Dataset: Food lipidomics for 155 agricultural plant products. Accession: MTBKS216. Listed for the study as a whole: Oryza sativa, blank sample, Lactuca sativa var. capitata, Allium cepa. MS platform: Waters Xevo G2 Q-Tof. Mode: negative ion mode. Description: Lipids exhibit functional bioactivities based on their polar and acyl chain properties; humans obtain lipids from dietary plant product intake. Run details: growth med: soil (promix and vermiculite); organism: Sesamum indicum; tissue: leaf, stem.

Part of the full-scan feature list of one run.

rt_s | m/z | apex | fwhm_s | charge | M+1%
506 | 159.974 | 2.2e2 | 3 | - | -
506 | 671.480 | 1.9e2 | 2 | - | -
506 | 288.758 | 2.7e2 | 2 | - | -
506 | 123.059 | 1.8e2 | 3 | - | -
506 | 199.803 | 1.6e2 | 4 | - | -
506 | 195.819 | 1.3e2 | 2 | - | -
506 | 672.479 | 1.7e2 | 1 | - | -
506 | 324.709 | 2.7e2 | 4 | - | -
507 | 669.452 | 3.1e2 | 2 | - | -
507 | 134.035 | 2.0e2 | 5 | - | -
507 | 137.036 | 1.6e2 | 4 | - | -
508 | 672.479 | 1.8e2 | 2 | - | -
508 | 200.856 | 1.8e2 | 2 | - | -
508 | 182.833 | 2.9e2 | 3 | - | -
508 | 159.976 | 2.2e2 | 2 | - | -
509 | 136.050 | 2.3e2 | 4 | - | -
509 | 322.721 | 3.1e2 | 3 | - | -
509 | 142.879 | 2.1e2 | 3 | - | -
509 | 1366.919 | 1.7e2 | 3 | - | -
509 | 187.940 | 1.5e2 | 3 | - | -
509 | 1000.842 | 1.2e2 | 2 | - | -
509 | 671.459 | 4.3e2 | 3 | - | -
509 | 189.862 | 3.0e2 | 2 | - | -
510 | 142.887 | 4.4e2 | 1 | - | -
510 | 669.460 | 2.5e2 | 3 | - | -
510 | 204.935 | 1.3e2 | 3 | - | -
511 | 197.808 | 3.8e2 | 3 | - | -
511 | 100.930 | 5.6e2 | 2 | - | -
511 | 219.846 | 3.4e2 | 2 | - | -
511 | 322.707 | 1.8e2 | 1 | - | -
511 | 111.010 | 2.3e2 | 2 | - | -
511 | 134.037 | 1.8e2 | 2 | - | -
512 | 121.040 | 2.0e2 | 2 | - | -
512 | 106.039 | 1.3e2 | 1 | - | -
512 | 695.463 | 2.1e2 | 2 | - | -
512 | 146.969 | 2.1e2 | 2 | - | -
512 | 142.881 | 1.7e2 | 2 | - | -
512 | 319.223 | 2.1e2 | 2 | - | -
512 | 320.721 | 1.8e2 | 4 | - | -
512 | 159.977 | 2.5e2 | 4 | - | -
513 | 136.054 | 2.0e2 | 2 | - | -
513 | 137.036 | 2.0e2 | 1 | - | -
513 | 255.820 | 2.6e2 | 2 | - | -
513 | 322.714 | 3.0e2 | 3 | - | -
513 | 101.934 | 1.8e2 | 4 | - | -
514 | 120.057 | 3.5e2 | 2 | - | -
514 | 293.184 | 1.6e2 | 3 | - | -
514 | 187.942 | 2.3e2 | 2 | - | -
514 | 139.006 | 1.3e2 | 1 | - | -
514 | 144.886 | 1.7e2 | 2 | - | -
514 | 324.716 | 1.7e2 | 3 | - | -
514 | 300.201 | 1.7e2 | 3 | - | -
515 | 144.880 | 4.5e2 | 2 | - | -
515 | 191.023 | 3.5e2 | 2 | - | -
515 | 696.466 | 1.6e2 | 2 | - | -
515 | 671.480 | 3.2e2 | 2 | - | -
515 | 697.476 | 2.2e2 | 3 | - | -
515 | 695.446 | 2.0e2 | 4 | - | -
515 | 136.052 | 2.5e2 | 3 | - | -
515 | 817.689 | 1.8e2 | 2 | - | -
515 | 120.057 | 3.2e2 | 1 | - | -
515 | 146.968 | 2.8e2 | 4 | - | -
516 | 162.837 | 2.0e2 | 3 | - | -
516 | 243.900 | 2.2e2 | 4 | - | -
516 | 157.933 | 2.0e2 | 2 | - | -
516 | 670.454 | 2.2e2 | 4 | - | -
516 | 938.525 | 1.7e2 | 2 | - | -
517 | 191.018 | 2.6e2 | 3 | - | -
517 | 127.050 | 2.4e2 | 2 | - | -
517 | 142.882 | 3.0e2 | 5 | - | -
517 | 137.039 | 2.0e2 | 2 | - | -
517 | 111.011 | 1.5e2 | 2 | - | -
518 | 243.952 | 2.3e2 | 3 | - | -
518 | 322.718 | 2.8e2 | 2 | - | -
518 | 123.057 | 2.1e2 | 2 | - | -
518 | 101.935 | 2.6e2 | 2 | - | -
518 | 695.459 | 3.3e2 | 4 | 1 | 60
518 | 219.843 | 2.3e2 | 3 | - | -
519 | 221.844 | 4.3e2 | 3 | - | -
519 | 124.052 | 1.6e2 | 4 | - | -
519 | 243.896 | 1.5e2 | 2 | - | -
519 | 139.008 | 2.0e2 | 1 | - | -
519 | 111.008 | 1.6e2 | 3 | - | -
520 | 937.532 | 2.8e2 | 5 | - | -
520 | 146.966 | 2.9e2 | 4 | - | -
520 | 182.839 | 1.9e2 | 2 | - | -
520 | 671.475 | 4.8e2 | 2 | - | -
520 | 694.444 | 2.6e2 | 2 | - | -
520 | 127.054 | 1.4e2 | 3 | - | -
521 | 142.885 | 1.7e2 | 1 | - | -
521 | 144.881 | 5.7e2 | 1 | - | -
521 | 136.049 | 2.8e2 | 1 | - | -
521 | 123.059 | 2.6e2 | 1 | - | -
521 | 130.036 | 2.0e2 | 2 | - | -
521 | 204.941 | 1.9e2 | 1 | - | -
521 | 101.936 | 1.8e2 | 2 | - | -
522 | 286.753 | 1.7e2 | 2 | - | -
522 | 160.842 | 1.5e2 | 3 | - | -
522 | 124.055 | 1.4e2 | 5 | - | -
522 | 800.530 | 1.2e2 | 2 | - | -
